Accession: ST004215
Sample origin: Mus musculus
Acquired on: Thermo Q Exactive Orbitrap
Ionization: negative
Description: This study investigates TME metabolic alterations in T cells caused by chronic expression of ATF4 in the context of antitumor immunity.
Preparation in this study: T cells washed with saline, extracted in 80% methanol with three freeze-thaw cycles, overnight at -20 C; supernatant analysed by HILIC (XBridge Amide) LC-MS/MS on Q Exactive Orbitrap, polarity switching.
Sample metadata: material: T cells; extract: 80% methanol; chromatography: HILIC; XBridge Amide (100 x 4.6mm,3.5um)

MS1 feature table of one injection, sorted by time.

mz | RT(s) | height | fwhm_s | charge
255.6611 | 189 | 3.5e5 | 7 | -
130.0823 | 189 | 3.4e5 | 18 | -
628.4718 | 189 | 3.1e5 | 7 | -
370.2789 | 189 | 3.0e5 | 5 | -
134.8947 | 189 | 2.7e5 | 34 | -
313.2385 | 189 | 2.6e5 | 12 | -
333.2072 | 189 | 2.6e5 | 7 | -
351.2211 | 189 | 2.4e5 | 7 | -
171.1027 | 189 | 2.3e5 | 8 | -
269.1312 | 189 | 2.1e5 | 7 | -
63.8096 | 189 | 1.7e5 | 7 | -
136.8917 | 189 | 1.6e5 | 13 | -
251.1291 | 189 | 1.0e5 | 13 | -
220.0825 | 189 | 8.3e4 | 147 | -
77.0156 | 189 | 4.8e4 | 42 | -
248.9603 | 190 | 4.1e5 | 5 | -
164.8910 | 190 | 3.5e5 | 8 | -
536.1487 | 190 | 3.4e5 | 8 | -
271.2278 | 190 | 3.3e5 | 8 | -
538.1452 | 190 | 3.0e5 | 7 | 1
299.2017 | 190 | 2.6e5 | 7 | -
251.2015 | 190 | 2.1e5 | 7 | -
616.4721 | 190 | 2.0e5 | 8 | -
163.0765 | 190 | 1.8e5 | 7 | -
210.9626 | 190 | 1.5e5 | 5 | -
194.9887 | 190 | 1.5e5 | 8 | -
110.8989 | 190 | 1.5e5 | 13 | -
92.9280 | 190 | 9.8e4 | 17 | -
358.2239 | 190 | 9.6e4 | 5 | -
260.1120 | 190 | 8.2e4 | 71 | -
311.2594 | 190 | 7.6e4 | 8 | -
421.1557 | 192 | 4.3e5 | 7 | 1
281.0594 | 192 | 3.9e5 | 7 | -
130.0511 | 192 | 3.3e5 | 33 | -
371.0597 | 192 | 3.3e5 | 7 | -
346.1774 | 192 | 3.0e5 | 5 | -
287.2227 | 192 | 2.8e5 | 7 | -
499.1718 | 192 | 2.5e5 | 7 | -
602.4546 | 192 | 2.4e5 | 7 | -
423.1396 | 192 | 2.0e5 | 7 | -
108.9019 | 192 | 2.0e5 | 17 | -
152.0354 | 192 | 1.8e5 | 8 | -
223.1339 | 192 | 1.6e5 | 8 | -
299.2229 | 192 | 1.3e5 | 10 | -
143.0503 | 192 | 1.0e5 | 7 | -
89.0472 | 192 | 8.4e4 | 56 | -
207.1390 | 192 | 5.8e4 | 15 | -
149.0649 | 192 | 5.3e4 | 135 | -
145.0507 | 194 | 4.0e5 | 12 | -
350.2086 | 194 | 3.5e5 | 7 | -
130.0826 | 194 | 2.7e5 | 42 | -
195.8109 | 194 | 2.6e5 | 13 | -
286.2025 | 194 | 2.6e5 | 7 | -
197.1547 | 194 | 2.2e5 | 8 | -
199.8051 | 194 | 1.3e5 | 15 | -
277.1445 | 194 | 1.2e5 | 7 | -
165.9791 | 194 | 1.2e5 | 7 | -
360.2395 | 194 | 8.7e4 | 13 | -
60.0177 | 194 | 8.0e4 | 116 | -
333.2203 | 194 | 6.2e4 | 10 | -
372.2296 | 195 | 3.3e5 | 7 | -
149.0608 | 195 | 1.8e5 | 8 | -
283.2280 | 195 | 1.7e5 | 12 | -
432.2508 | 195 | 1.7e5 | 5 | -
235.1703 | 195 | 1.5e5 | 7 | -
211.1703 | 195 | 8.1e4 | 10 | -
319.2280 | 195 | 6.9e4 | 10 | -
226.1812 | 195 | 5.5e4 | 7 | -
217.1192 | 195 | 5.0e4 | 12 | -
502.1568 | 195 | 4.5e4 | 7 | -
271.1912 | 195 | 4.2e4 | 27 | -
135.8947 | 195 | 3.1e4 | 22 | -
169.0871 | 197 | 2.1e5 | 10 | -
459.1659 | 197 | 1.9e5 | 5 | -
225.0620 | 197 | 1.6e5 | 5 | -
155.0714 | 197 | 1.6e5 | 17 | -
165.0409 | 197 | 1.3e5 | 7 | -
192.0666 | 197 | 1.1e5 | 12 | -
273.1344 | 197 | 1.1e5 | 7 | -
225.1496 | 197 | 1.0e5 | 7 | -
295.2279 | 197 | 9.5e4 | 13 | -
89.0022 | 197 | 8.9e4 | 42 | -
134.9434 | 197 | 7.4e4 | 32 | -
653.5380 | 197 | 4.4e4 | 12 | -
158.0459 | 197 | 4.0e4 | 30 | -
249.1495 | 199 | 3.1e5 | 7 | -
437.1375 | 199 | 2.3e5 | 8 | -
130.2428 | 199 | 2.1e5 | 7 | -
255.1967 | 199 | 1.6e5 | 15 | -
233.1546 | 199 | 1.5e5 | 10 | -
207.0121 | 199 | 1.3e5 | 7 | -
444.1663 | 199 | 1.1e5 | 8 | -
257.1395 | 199 | 1.1e5 | 8 | -
335.2359 | 199 | 7.6e4 | 10 | -
378.1673 | 199 | 7.4e4 | 10 | -
304.2126 | 199 | 5.6e4 | 8 | -
184.0727 | 199 | 5.3e4 | 160 | -
162.0560 | 199 | 5.3e4 | 45 | -
627.5230 | 199 | 5.2e4 | 20 | -
285.1343 | 199 | 4.5e4 | 17 | -
213.1132 | 199 | 3.2e4 | 8 | -
283.1550 | 199 | 3.1e4 | 19 | -
195.0774 | 199 | 2.9e4 | 12 | -
318.1460 | 200 | 3.8e5 | 7 | 1
151.0401 | 200 | 2.8e5 | 17 | -
311.0917 | 200 | 1.3e5 | 7 | -
362.1723 | 200 | 1.2e5 | 8 | -
229.1808 | 200 | 1.1e5 | 7 | -
305.1889 | 200 | 8.3e4 | 7 | -
198.0883 | 200 | 7.6e4 | 137 | -
110.0359 | 200 | 4.6e4 | 153 | -
173.0043 | 200 | 4.0e4 | 29 | -
152.0023 | 200 | 3.4e4 | 32 | -
119.1712 | 200 | 3.2e4 | 20 | -
135.0451 | 202 | 4.3e5 | 14 | 1
150.0019 | 202 | 1.6e5 | 7 | -
185.0278 | 202 | 1.3e5 | 8 | -
285.2435 | 202 | 9.6e4 | 14 | -
254.9677 | 202 | 5.6e4 | 27 | -
238.9939 | 202 | 5.3e4 | 29 | -
563.2513 | 202 | 5.1e4 | 10 | -
401.1609 | 202 | 5.1e4 | 13 | -
154.0510 | 202 | 3.7e4 | 17 | -
130.9572 | 202 | 3.2e4 | 20 | -
99.0451 | 204 | 8.2e4 | 14 | -
289.1660 | 204 | 6.9e4 | 17 | -
405.2497 | 204 | 5.1e4 | 7 | -
190.0720 | 204 | 4.5e4 | 194 | -
126.0197 | 204 | 4.1e4 | 39 | -
329.2337 | 204 | 3.9e4 | 17 | -
116.9285 | 204 | 3.7e4 | 14 | -
460.1612 | 204 | 3.0e4 | 14 | -
195.1390 | 205 | 1.6e5 | 7 | -
185.0819 | 205 | 1.5e5 | 20 | -
257.1757 | 205 | 1.3e5 | 8 | -
115.0037 | 205 | 9.6e4 | 7 | -
305.1605 | 205 | 8.8e4 | 7 | -
257.2121 | 205 | 8.8e4 | 30 | -
475.1610 | 205 | 8.8e4 | 10 | -
347.2080 | 205 | 7.5e4 | 8 | -
113.0608 | 205 | 7.4e4 | 24 | -
183.1391 | 205 | 7.4e4 | 29 | -
363.2029 | 205 | 6.4e4 | 9 | -
267.1963 | 205 | 6.3e4 | 7 | -
437.2408 | 205 | 5.4e4 | 22 | -
421.2447 | 205 | 4.7e4 | 14 | -
154.0624 | 205 | 3.8e4 | 37 | -
158.9117 | 205 | 2.8e4 | 8 | -
111.0087 | 205 | 2.8e4 | 27 | -
291.1559 | 207 | 3.1e5 | 5 | -
241.1809 | 207 | 1.6e5 | 14 | -
267.1116 | 207 | 1.5e5 | 9 | -
311.2229 | 207 | 1.4e5 | 15 | -
243.1599 | 207 | 9.7e4 | 10 | -
303.1451 | 207 | 5.6e4 | 12 | -
119.0305 | 207 | 3.9e4 | 17 | -
317.1606 | 207 | 3.9e4 | 10 | -
331.2128 | 207 | 3.1e4 | 8 | -
293.1757 | 209 | 4.2e5 | 9 | 1
159.0662 | 209 | 2.6e5 | 9 | -
329.1523 | 209 | 7.4e4 | 7 | -
734.5377 | 211 | 3.5e5 | 7 | 1
155.1078 | 211 | 2.9e5 | 7 | -
171.0122 | 211 | 2.4e5 | 7 | -
313.2384 | 211 | 1.5e5 | 17 | -
482.2943 | 211 | 1.5e5 | 7 | -
255.0877 | 211 | 1.2e5 | 10 | -
201.1496 | 211 | 9.4e4 | 19 | -
277.1444 | 211 | 8.8e4 | 10 | -
201.0768 | 211 | 4.2e4 | 20 | -
139.0150 | 211 | 3.0e4 | 20 | -
157.0982 | 211 | 2.9e4 | 9 | -
187.0513 | 211 | 2.5e4 | 9 | -
453.1321 | 212 | 3.8e5 | 15 | 1
497.1671 | 212 | 3.5e5 | 9 | 1
219.1025 | 212 | 1.5e5 | 7 | -
279.6143 | 212 | 1.4e5 | 7 | -
249.0772 | 212 | 1.3e5 | 7 | -
179.0714 | 212 | 8.1e4 | 10 | -
169.1234 | 212 | 4.5e4 | 17 | -
181.0619 | 212 | 4.3e4 | 37 | -
263.0923 | 212 | 4.3e4 | 7 | -
236.0782 | 212 | 4.1e4 | 9 | -
269.1757 | 212 | 3.8e4 | 29 | -
744.5623 | 212 | 3.7e4 | 8 | -
299.1863 | 212 | 2.9e4 | 15 | -
227.1652 | 214 | 1.5e5 | 14 | -
229.1443 | 214 | 1.1e5 | 14 | -
673.4855 | 214 | 4.7e4 | 9 | -
217.1444 | 214 | 4.2e4 | 7 | -
112.0517 | 214 | 3.7e4 | 17 | -
159.0298 | 214 | 3.5e4 | 24 | -
89.0297 | 214 | 3.0e4 | 15 | -
247.1187 | 214 | 2.9e4 | 13 | -
449.1504 | 216 | 2.1e5 | 12 | 1
130.1280 | 216 | 1.2e5 | 9 | -
89.0470 | 216 | 9.1e4 | 24 | -
199.0613 | 216 | 8.2e4 | 14 | -
82.9544 | 216 | 5.7e4 | 8 | -
237.1496 | 216 | 5.0e4 | 9 | -
